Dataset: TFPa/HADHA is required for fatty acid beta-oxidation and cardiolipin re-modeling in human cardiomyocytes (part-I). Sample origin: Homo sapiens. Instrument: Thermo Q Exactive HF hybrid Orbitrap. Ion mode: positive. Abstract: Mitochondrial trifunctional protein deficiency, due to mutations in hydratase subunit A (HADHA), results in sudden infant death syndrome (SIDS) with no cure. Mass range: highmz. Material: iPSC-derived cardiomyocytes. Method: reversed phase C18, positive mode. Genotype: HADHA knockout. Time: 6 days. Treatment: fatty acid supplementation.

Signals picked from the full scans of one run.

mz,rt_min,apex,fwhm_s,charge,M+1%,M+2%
1230.0248,10.93,4.1e4,4,1,80,44
1828.5923,10.96,5.9e4,8,-,-,-
1300.1927,10.99,5.3e4,3,1,101,45
1573.4332,11.01,9.2e4,4,1,118,105
1572.4323,11.01,5.9e4,4,-,-,-
1577.4294,11.01,4.4e4,5,-,-,-
1576.4307,11.03,7.3e4,4,-,-,-
1830.6069,11.05,3.7e4,2,-,-,-
1794.5700,11.06,2.8e5,2,1,139,-
1769.5580,11.06,2.0e5,2,-,-,-
1846.6026,11.06,1.2e5,3,1,137,-
1752.5607,11.07,3.1e5,8,-,-,-
1778.5822,11.07,2.8e5,2,1,124,81
1820.5810,11.07,2.3e5,3,1,141,-
1274.0490,11.07,1.3e5,7,1,90,43
1804.5924,11.07,1.3e5,3,1,114,-
1248.0337,11.07,1.1e5,3,1,79,32
1789.6153,11.07,9.4e4,2,1,123,-
1873.6209,11.07,8.6e4,4,-,-,-
1782.5763,11.07,6.2e4,3,1,95,45
1815.6389,11.07,6.2e4,2,1,138,-
1750.5483,11.07,5.5e4,3,1,118,-
1807.6063,11.07,4.5e4,4,1,107,-
1763.5985,11.07,4.5e4,2,1,165,-
1899.6381,11.07,3.9e4,4,1,76,28
1920.4272,11.08,4.7e4,5,-,-,-
1750.5870,11.09,6.0e4,4,-,-,-
1860.4642,11.10,5.7e4,5,1,163,-
1835.4554,11.10,4.4e4,3,1,101,69
1891.4916,11.10,4.0e4,3,-,-,-
1880.5571,11.10,3.9e4,4,1,166,-
1922.4228,11.10,3.7e4,3,-,-,-
1971.4559,11.10,3.7e4,3,1,130,-
1802.5049,11.10,1.8e5,4,1,131,-
1828.5239,11.10,1.7e5,4,1,150,-
1760.5282,11.10,1.7e5,5,1,103,73
1786.5381,11.10,1.3e5,5,1,111,94
1734.5113,11.10,1.1e5,3,1,96,95
1745.6850,11.10,1.0e5,1,-,-,-
1744.7647,11.10,1.0e5,1,-,-,-
1854.5429,11.10,1.0e5,5,1,156,-
1812.5514,11.10,9.7e4,5,1,112,82
1805.5040,11.10,9.5e4,3,1,47,23
1857.5495,11.10,9.4e4,4,1,56,22
1776.4751,11.10,9.4e4,1,1,123,-
1746.7713,11.10,9.2e4,1,-,-,-
1913.5051,11.10,7.2e4,6,1,104,-
1744.8264,11.10,6.5e4,2,1,126,71
1740.8129,11.10,6.4e4,1,-,-,-
1838.5692,11.10,6.2e4,4,1,129,65
1719.8073,11.10,5.9e4,2,-,-,-
1770.8468,11.10,5.6e4,1,1,130,77
1916.5037,11.10,5.0e4,5,1,57,-
1827.6211,11.10,4.0e4,5,-,-,-
1939.5121,11.10,3.9e4,2,-,-,-
1745.9150,11.10,3.7e4,1,-,-,-
1886.4790,11.11,5.9e4,6,1,156,-
1890.4912,11.11,5.6e4,5,-,-,-
1948.4446,11.11,4.7e4,6,1,59,-
1921.4293,11.11,4.4e4,5,-,-,-
1856.5481,11.12,1.3e5,4,-,-,-
1795.6520,11.12,1.7e5,2,-,-,-
1804.5182,11.12,1.4e5,1,-,-,-
1947.4496,11.12,4.5e4,6,-,-,-
1770.2818,11.12,3.7e4,2,-,-,-
1848.6161,11.14,3.2e5,5,1,132,93
1696.5565,11.14,1.7e5,6,1,67,29
1648.4970,11.14,8.5e4,3,1,127,58
1669.5612,11.14,8.0e4,3,1,115,90
1882.5688,11.14,6.9e4,4,-,-,-
1915.5050,11.14,6.1e4,6,-,-,-
1946.4462,11.14,5.5e4,5,-,-,-
1973.4609,11.14,5.0e4,2,1,69,-
1771.2838,11.14,4.9e4,6,-,-,-
1912.4992,11.14,4.4e4,6,-,-,-
1815.5626,11.14,4.0e4,4,1,38,-
1869.6742,11.14,3.6e4,3,-,-,-
1843.6598,11.14,1.1e5,4,1,155,94
1674.5132,11.15,3.1e5,3,1,136,85
1753.5648,11.16,3.8e5,8,1,65,-
1778.5835,11.16,1.9e5,5,-,-,-
1804.5953,11.16,1.0e5,3,-,-,-
1874.6341,11.16,9.7e4,5,1,119,80
1300.0636,11.16,9.1e4,8,1,100,44
1630.4883,11.17,4.6e4,3,1,86,60
1563.4084,11.17,7.8e4,4,1,54,21
1656.5041,11.17,5.2e4,2,1,98,-
1830.6150,11.17,4.7e4,2,1,130,-
1588.4209,11.18,1.2e5,4,1,114,68
1614.4367,11.18,1.1e5,3,1,120,77
1518.3774,11.18,7.9e4,2,1,113,-
1562.4045,11.18,6.4e4,4,-,-,-
1544.3944,11.18,7.8e4,3,1,115,-
1406.2692,11.21,1.5e5,3,1,108,55
1401.3139,11.21,6.8e4,3,1,99,61
1410.3011,11.21,4.4e4,3,1,112,64
1640.4505,11.21,4.4e4,4,1,123,80
1328.2220,11.21,4.1e4,3,1,103,55
1375.2987,11.21,1.7e5,3,1,110,55
1684.5288,11.21,5.4e4,2,-,-,-
1658.5124,11.21,4.6e4,2,1,106,-
1572.4251,11.23,2.2e5,4,1,115,75
1702.5434,11.23,2.1e5,5,1,121,76
1515.4397,11.23,9.9e4,3,1,108,60
1494.3768,11.23,7.3e4,3,1,108,61
1685.5337,11.23,7.2e4,3,-,-,-
1468.3611,11.23,6.6e4,3,1,115,64
1723.6081,11.23,5.7e4,4,1,108,70
1756.5831,11.23,3.4e5,5,-,-,-
1728.5605,11.23,3.1e5,5,1,120,72
1648.4466,11.23,1.5e5,4,1,97,-
1676.5293,11.23,1.3e5,5,1,127,75
1758.5921,11.23,5.8e4,4,-,-,-
1542.4575,11.23,5.4e4,3,1,65,-
1697.5947,11.23,4.4e4,3,1,117,68
1647.4473,11.25,1.2e5,4,-,-,-
1650.4413,11.25,1.0e5,4,1,56,28
1646.4458,11.25,7.1e4,4,-,-,-
1541.4553,11.25,4.3e4,4,-,-,-
1603.5484,11.26,2.2e5,4,1,110,63
1749.6241,11.26,7.3e4,4,1,118,81
1754.5766,11.26,4.3e5,5,1,121,-
1780.5920,11.26,4.2e5,4,1,126,82
1681.5951,11.26,4.0e5,4,1,117,72
1806.6082,11.26,2.2e5,5,1,135,83
1757.5869,11.26,1.5e5,4,-,-,-
1707.6115,11.26,1.2e5,4,1,118,71
1775.6368,11.26,6.6e4,4,1,132,88
1832.6240,11.27,7.3e4,5,1,121,86
1232.0398,11.28,1.6e5,5,1,92,42
1736.5662,11.28,8.7e4,4,1,138,-
1710.5362,11.28,7.3e4,3,1,141,-
1691.5617,11.28,6.9e4,4,1,43,13
1206.0240,11.28,6.3e4,5,1,95,41
1258.0563,11.29,7.7e4,6,1,83,44
1762.5856,11.29,5.1e4,4,1,125,90
1809.6324,11.43,8.4e4,5,-,-,-
1782.6120,11.43,5.9e4,6,-,-,-
1834.6465,11.43,5.3e4,4,1,124,80
1784.6193,11.43,4.7e4,6,1,44,-
1783.6166,11.44,7.2e4,6,-,-,-
1808.6292,11.44,7.0e4,5,-,-,-
1810.6353,11.44,5.6e4,5,-,-,-
1826.6374,11.46,4.3e5,4,1,123,77
1302.0835,11.46,1.0e5,5,1,90,-
1328.0997,11.46,5.2e4,5,1,89,-
1720.4686,11.46,4.8e4,4,1,153,-
1823.6910,11.46,7.6e4,3,-,-,-
1852.6529,11.48,2.3e5,4,1,123,83
1748.5908,11.48,2.0e5,3,1,122,79
1795.6681,11.48,1.2e5,3,1,124,79
1769.6517,11.48,1.1e5,3,1,131,79
1878.6692,11.48,9.8e4,4,1,116,79
1276.0676,11.48,9.1e4,4,1,89,43
1821.6834,11.48,8.6e4,3,1,126,-
1830.6530,11.48,5.5e4,4,-,-,-
1743.6365,11.48,5.1e4,3,1,128,78
1847.6975,11.48,4.7e4,3,1,135,83
1304.0907,11.48,4.5e4,4,-,-,-
1644.4847,11.48,1.2e5,4,1,118,72
1592.4537,11.49,3.8e5,3,1,114,67
1618.4694,11.49,3.2e5,3,1,117,73
1671.5043,11.49,5.0e4,5,1,62,-
1731.5835,11.49,6.4e4,3,-,-,-
1756.5958,11.49,6.1e4,3,1,109,77
1730.5795,11.50,5.9e4,3,-,-,-
1732.5868,11.51,3.9e4,3,-,-,-
1670.4986,11.51,3.7e4,6,-,-,-
1549.4295,11.53,1.5e5,3,-,-,-
1575.4456,11.53,1.2e5,4,-,-,-
1548.4241,11.54,1.4e5,3,-,-,-
1550.4338,11.55,1.1e5,3,-,-,-
1574.4426,11.55,1.2e5,4,-,-,-
1544.4797,11.55,4.1e4,2,-,-,-
1600.4585,11.55,4.0e4,4,-,-,-
1774.3360,11.55,3.7e4,1,-,-,-
1612.1941,11.55,5.6e4,1,1,80,-
1494.2694,11.56,3.6e5,2,-,-,-
1496.2759,11.56,3.4e5,2,1,59,38
1521.2908,11.56,8.5e4,2,1,130,52
1558.2552,11.56,4.2e4,1,-,-,-
1459.3867,11.56,3.9e4,1,-,-,-
1505.3033,11.56,1.3e5,3,1,57,-
1436.1441,11.57,1.1e5,2,-,-,-
1504.2989,11.57,1.1e5,2,-,-,-
1436.0421,11.57,7.9e4,2,-,-,-
1434.1591,11.57,1.3e5,1,-,-,-
1878.6958,11.59,2.5e5,4,-,-,-
1416.5495,11.59,1.8e5,1,-,-,-
1432.0926,11.60,4.2e5,4,1,58,-
1500.9919,11.60,2.0e5,2,-,-,-
1452.2910,11.61,3.4e5,7,-,-,-
1572.5063,11.61,3.0e5,3,-,-,-
1436.1020,11.61,2.6e5,7,1,92,-
1454.2915,11.61,2.4e5,4,-,-,-
1877.7041,11.61,1.9e5,1,-,-,-
1499.9194,11.61,1.7e5,3,-,-,-
1788.6463,11.61,7.3e4,2,-,-,-
1430.3705,11.61,1.8e5,3,-,-,-
1787.1347,11.61,6.8e4,4,1,129,-
1547.4931,11.62,4.0e5,3,-,-,-
1571.5017,11.62,3.0e5,3,-,-,-
1795.4892,11.62,2.3e5,2,-,-,-
1548.4897,11.62,2.0e5,3,-,-,-
1573.5091,11.62,1.9e5,3,1,46,-
1798.4805,11.62,1.4e5,1,1,96,-
1367.4810,11.62,1.2e5,2,-,-,-
1691.5812,11.62,1.2e5,3,-,-,-
1500.9003,11.62,1.1e5,3,-,-,-
1499.8209,11.62,1.0e5,3,-,-,-
1554.4509,11.62,8.7e4,3,-,-,-
1368.4137,11.63,1.3e5,2,-,-,-
1498.2862,11.63,1.3e5,3,-,-,-
1455.2885,11.63,1.2e5,5,-,-,-
1796.4824,11.63,1.9e5,3,1,100,-
1453.2936,11.64,3.8e5,4,-,-,-
1405.3395,11.64,1.4e5,4,1,122,77
1501.9878,11.64,7.9e4,2,-,-,-
1420.3379,11.64,4.3e4,2,-,-,-
1497.2786,11.64,1.9e5,3,-,-,-
1505.3032,11.64,1.2e5,3,-,-,-
1442.3306,11.64,5.4e4,2,-,-,-
1692.5936,11.65,5.7e4,2,-,-,-
1499.2895,11.65,1.0e5,3,-,-,-
1494.2702,11.66,3.8e5,3,1,105,75
1553.4534,11.66,2.4e5,5,-,-,-
1504.2997,11.66,9.2e4,2,-,-,-
1604.4743,11.66,6.3e4,2,-,-,-
1801.3478,11.66,5.3e4,1,1,51,-
1580.4658,11.66,4.5e4,2,-,-,-
1611.1886,11.66,4.3e4,1,1,119,-
1521.2918,11.66,8.4e4,2,1,122,61
1716.5922,11.66,6.2e4,2,1,127,72
1556.2464,11.66,5.0e4,1,-,-,-
1410.3033,11.66,8.3e4,3,-,-,-
1690.5860,11.66,6.3e4,3,-,-,-
1421.3509,11.66,3.7e4,1,-,-,-
1411.3010,11.68,7.8e4,3,1,64,17
1445.3761,11.73,8.5e4,4,1,104,58
1450.3316,11.73,2.3e5,4,-,-,-
1451.3352,11.74,2.5e5,4,1,51,-
1453.3507,11.76,6.5e4,5,-,-,-
1441.3469,11.79,9.7e4,4,1,44,15
1217.9475,11.86,7.0e4,3,1,86,43
1212.9922,11.86,6.6e4,3,1,94,43
1943.5294,11.90,4.3e4,2,1,131,-
1606.5067,11.90,5.3e4,2,-,-,-
1464.3481,11.91,6.0e4,3,-,-,-
1607.5103,11.91,5.9e4,2,-,-,-
1465.3530,11.92,7.1e4,3,-,-,-
1487.4259,11.92,3.9e4,2,-,-,-
1492.3810,11.92,1.0e5,3,1,112,62
1283.0712,11.93,2.4e5,2,1,95,45
1288.0256,11.93,2.0e5,2,1,94,41
1466.3629,11.93,1.1e5,2,1,97,-
1488.4291,11.93,4.7e4,2,-,-,-
1461.4077,11.93,4.4e4,2,-,-,-
1468.3720,11.94,5.8e4,2,1,36,-
1439.3374,11.94,3.8e4,3,-,-,-
1440.3472,11.95,6.0e4,2,1,86,41
1494.1746,11.98,5.9e4,2,1,108,61
1468.1622,11.98,5.3e4,2,1,100,53
1241.0245,11.98,1.8e5,2,1,91,45
1489.2241,11.98,1.6e5,2,1,108,63
1463.2085,11.98,1.2e5,2,1,109,61
1245.9772,11.98,8.8e4,2,1,91,41
1515.2396,11.98,8.0e4,2,1,113,68
1311.1028,11.98,5.7e4,2,1,97,53
1365.1476,12.05,2.5e5,2,1,109,55
1264.0284,12.05,9.4e4,2,-,-,-
1323.0860,12.05,6.0e4,2,1,69,37
1337.1190,12.05,5.1e4,2,1,102,50
1224.9297,12.05,4.5e4,5,1,100,67
1265.0328,12.05,1.2e5,2,1,54,20
1308.0650,12.05,8.4e4,2,1,114,72
1517.2531,12.05,4.6e4,2,1,112,65
1491.2380,12.05,3.9e4,2,1,105,66
1261.1764,12.13,8.4e4,2,1,99,-
1225.1060,12.14,3.9e4,4,1,88,-
1271.1539,12.15,5.5e4,2,1,31,-
1285.1185,12.15,4.1e4,2,-,-,-
1268.1403,12.15,2.8e5,2,1,100,53
1246.1625,12.15,7.6e4,2,1,94,54
1284.1158,12.15,4.4e4,2,-,-,-
1326.1022,12.16,9.3e4,2,1,96,80
1291.2087,12.16,4.2e4,2,-,-,-
1205.1403,12.16,7.1e4,3,1,87,51
1219.1542,12.19,8.7e4,4,1,89,-
1329.2374,12.21,2.6e5,2,1,105,-
1233.1681,12.21,1.3e5,2,1,89,38
1345.2297,12.21,1.0e5,2,1,93,49
1221.1612,12.21,3.8e4,4,1,47,-
1392.1823,12.21,3.7e4,12,-,-,-
1332.4943,12.22,3.6e4,2,1,48,-
1394.1644,12.22,3.8e5,2,1,106,75
1314.2237,12.22,2.2e5,2,1,105,55
1352.1768,12.22,1.1e5,2,1,103,56
1401.3271,12.22,1.0e5,2,1,117,59
1359.2706,12.22,9.8e4,2,1,79,37
1415.3414,12.22,9.2e4,2,1,123,66
1452.1211,12.22,8.7e4,2,1,103,-
1332.0638,12.22,8.3e4,2,1,52,-
1421.1789,12.22,6.6e4,2,1,102,50
1510.0782,12.22,6.2e4,2,1,132,-
1387.3140,12.22,5.2e4,2,1,123,56
1537.9188,12.22,5.1e4,2,2,94,-
1479.1406,12.22,5.1e4,2,1,107,90
1332.1026,12.22,4.8e4,2,3,198,-
1373.2889,12.22,3.9e4,2,1,97,-
1358.2618,12.22,6.1e4,2,-,-,-
1332.4043,12.22,5.3e4,2,1,127,-
1574.9292,12.22,4.5e4,1,2,119,-
1277.0951,12.22,4.0e4,9,-,-,-
1318.2629,12.22,3.8e4,2,-,-,-
1503.2647,12.23,4.8e4,14,1,124,98
1309.1766,12.23,3.7e4,2,-,-,-
1247.1835,12.23,1.5e5,2,1,92,40
1389.1787,12.23,9.2e4,12,1,118,-
1275.0911,12.23,6.2e4,10,1,113,-
1310.1820,12.23,5.5e4,1,1,45,21
1348.1323,12.23,5.0e4,11,1,74,45
1339.0127,12.23,4.8e4,10,1,125,95
1575.9237,12.23,4.2e4,1,1,62,-
1649.4535,12.23,3.7e4,1,1,58,33
1649.9497,12.24,3.8e4,1,1,48,28
1397.2994,12.26,1.9e5,2,1,106,-
1261.1985,12.26,8.3e4,3,1,80,-
1413.2966,12.26,6.6e4,1,1,95,59
1797.9808,12.26,3.9e4,1,1,61,27
1797.4885,12.26,3.7e4,2,1,75,-
1407.2749,12.26,1.3e5,2,-,-,-
1483.4071,12.26,6.3e4,2,-,-,-
1490.2486,12.26,4.7e4,2,1,54,25
1428.3390,12.26,4.6e4,2,1,65,-
1583.1458,12.26,3.9e4,2,1,53,23
1426.3247,12.26,3.7e4,2,-,-,-
1382.2876,12.27,1.2e5,2,1,109,60
1275.2139,12.27,7.6e4,2,1,90,40
1420.2429,12.27,6.8e4,2,1,101,71
1520.1841,12.27,5.2e4,2,-,-,-
1399.1108,12.27,4.1e4,1,-,-,-
1578.1437,12.27,4.1e4,2,1,121,-
1470.3939,12.27,8.5e4,2,1,61,22
1521.1850,12.27,8.4e4,2,1,127,92
1399.5178,12.27,3.9e4,2,1,113,65
1462.2252,12.27,2.5e5,2,1,106,82
1484.4090,12.27,7.6e4,2,1,65,28
1427.3292,12.27,5.5e4,2,-,-,-
1582.1450,12.27,4.9e4,2,-,-,-
1489.2466,12.27,4.5e4,2,-,-,-
1329.2349,12.28,6.9e4,2,1,111,-
1289.2294,12.28,5.2e4,2,1,94,-
1466.2356,12.28,5.1e4,2,-,-,-
1347.1306,12.28,4.4e4,12,-,-,-
1908.5129,12.28,3.6e4,1,1,60,41
1465.3603,12.30,3.9e4,2,1,130,-
1373.2588,12.31,6.9e4,2,1,104,56
1303.2471,12.31,4.0e4,2,-,-,-
1472.3233,12.31,1.3e5,2,1,123,72
1530.2907,12.31,5.3e4,2,1,124,107
1219.1529,12.32,5.3e4,2,1,85,38
1397.3010,12.32,4.2e4,2,1,112,-
1391.1818,12.33,6.8e4,12,-,-,-
1440.2396,12.34,9.1e4,2,1,91,49
1411.2137,12.34,3.8e4,10,1,88,-
1225.8372,12.34,3.7e4,3,1,73,56
1328.1142,12.35,1.4e5,2,1,91,42
1535.4394,12.36,2.8e5,2,1,117,71
1260.0896,12.38,3.8e4,2,1,82,38
1709.5147,12.49,4.3e4,2,1,124,86
1595.4974,12.53,7.0e4,2,1,122,78
1569.4833,12.53,4.1e4,2,1,121,69
1663.5593,12.56,3.6e4,2,-,-,-
1664.5637,12.57,4.9e4,2,1,66,31
1501.3467,12.59,1.6e5,2,1,111,62
1506.3006,12.59,7.2e4,2,1,109,63
